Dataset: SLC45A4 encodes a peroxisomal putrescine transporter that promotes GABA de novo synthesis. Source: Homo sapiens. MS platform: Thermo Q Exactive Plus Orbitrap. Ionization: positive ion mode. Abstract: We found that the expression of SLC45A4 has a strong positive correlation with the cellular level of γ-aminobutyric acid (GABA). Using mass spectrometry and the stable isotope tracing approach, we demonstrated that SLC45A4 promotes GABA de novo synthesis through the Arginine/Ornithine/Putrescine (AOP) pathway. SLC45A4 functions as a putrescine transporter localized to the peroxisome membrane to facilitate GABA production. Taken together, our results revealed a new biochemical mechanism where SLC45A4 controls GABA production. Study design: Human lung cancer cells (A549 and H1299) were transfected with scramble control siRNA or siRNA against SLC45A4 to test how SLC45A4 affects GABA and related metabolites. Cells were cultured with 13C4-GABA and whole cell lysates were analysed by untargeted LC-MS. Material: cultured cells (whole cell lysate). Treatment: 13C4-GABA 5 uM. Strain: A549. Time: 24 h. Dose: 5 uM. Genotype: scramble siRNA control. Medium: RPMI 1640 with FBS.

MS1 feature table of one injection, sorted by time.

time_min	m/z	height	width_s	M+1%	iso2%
4.54	445.374	9.7e4	18	28	-
4.54	284.098	7.0e4	15	-	-
4.54	420.269	3.8e4	4	-	-
4.54	306.263	4.4e4	129	-	-
4.55	526.873	3.2e4	4	-	-
4.55	180.159	3.2e4	51	-	-
4.56	523.862	4.0e4	13	-	-
4.56	249.206	3.8e4	114	-	-
4.56	142.086	3.3e4	155	-	-
4.56	151.035	3.3e4	17	-	-
4.57	184.096	3.5e4	47	-	-
4.58	156.102	5.4e4	233	-	-
4.58	252.015	1.2e5	8	-	-
4.58	236.038	5.7e4	9	-	-
4.58	195.011	5.7e4	8	-	-
4.58	277.014	4.4e4	8	-	-
4.58	135.003	3.5e4	7	-	-
4.59	328.001	6.5e4	8	-	-
4.59	244.998	3.1e4	4	-	-
4.60	292.991	9.4e4	8	-	-
4.60	383.010	3.5e4	7	-	-
4.60	217.107	1.6e5	121	-	-
4.60	398.988	4.6e4	6	-	-
4.60	210.989	4.1e4	6	-	-
4.60	329.980	3.4e4	8	-	-
4.61	368.977	8.8e4	12	-	-
4.61	285.990	3.4e4	10	-	-
4.63	353.000	6.3e4	14	-	-
4.67	407.283	2.5e5	93	-	-
4.67	540.889	1.7e5	4	-	-
4.67	557.915	1.0e5	4	-	-
4.67	569.936	9.2e4	3	-	-
4.67	538.878	6.7e4	3	-	-
4.67	556.908	5.1e4	3	-	-
4.67	564.889	4.0e4	3	-	-
4.67	579.907	3.5e4	3	-	-
4.68	464.373	3.2e4	64	-	-
4.72	89.035	1.1e5	14	-	-
4.72	556.908	3.7e4	2	-	-
4.72	535.882	6.7e4	3	-	-
4.73	267.195	3.2e4	180	-	-
4.74	293.078	5.6e4	15	-	-
4.77	255.118	3.6e4	17	-	-
4.78	280.175	3.3e4	113	-	-
4.80	552.909	1.7e5	11	20	-
4.80	578.904	1.7e5	11	22	-
4.80	535.882	7.7e4	14	-	-
4.80	576.909	3.6e4	13	-	-
4.81	353.116	3.9e4	10	-	-
4.82	271.096	7.6e4	18	-	-
4.82	237.169	3.1e4	59	-	-
4.84	224.979	1.2e5	60	-	-
4.86	242.099	6.0e4	8	-	-
4.87	166.122	6.4e4	12	-	-
4.88	158.117	4.1e4	16	-	-
4.88	256.964	3.2e4	28	-	-
4.89	262.164	4.5e4	104	-	-
4.89	218.154	3.3e4	129	-	-
4.89	254.159	3.1e4	44	-	-
4.89	142.976	3.4e4	53	-	-
4.90	129.139	3.5e4	66	-	-
4.91	420.970	3.3e4	29	-	-
4.94	209.052	3.6e4	47	-	-
4.96	256.014	4.4e4	36	-	-
4.96	225.029	1.6e5	52	-	-
4.97	229.068	3.1e4	110	-	-
4.99	165.125	6.2e4	8	-	-
4.99	164.119	3.1e4	5	-	-
5.01	361.183	1.1e5	110	-	-
5.01	153.077	3.3e4	17	-	-
5.02	247.226	7.6e4	216	-	-
5.02	133.032	6.4e4	18	-	-
5.02	238.943	4.3e4	74	-	-
5.03	157.102	2.9e5	17	-	-
5.03	184.003	2.6e5	62	-	-
5.03	140.076	3.1e4	12	-	-
5.03	319.084	3.3e4	12	-	-
5.04	206.138	4.0e4	152	-	-
5.05	112.103	1.6e5	17	-	-
5.05	128.098	3.6e4	17	-	-
5.06	431.383	1.9e5	92	-	-
5.06	160.104	1.6e5	17	-	-
5.06	156.093	1.3e5	14	-	-
5.06	256.076	9.1e4	16	-	-
5.06	278.108	4.8e4	18	-	-
5.06	237.081	3.1e4	14	-	-
5.06	110.088	2.1e5	18	-	-
5.06	273.253	6.6e4	68	-	-
5.06	118.065	5.0e4	141	-	-
5.06	243.083	3.4e4	111	-	-
5.07	299.109	3.1e4	47	-	-
5.08	432.387	5.5e4	72	-	-
5.08	297.102	3.7e4	13	-	-
5.08	159.112	2.2e5	22	-	-
5.08	240.098	6.2e4	19	-	-
5.08	278.058	5.5e4	16	-	-
5.08	291.252	5.4e4	202	-	-
5.08	310.201	4.5e4	48	-	-
5.08	209.153	4.5e4	118	-	-
5.08	266.174	3.8e4	187	-	-
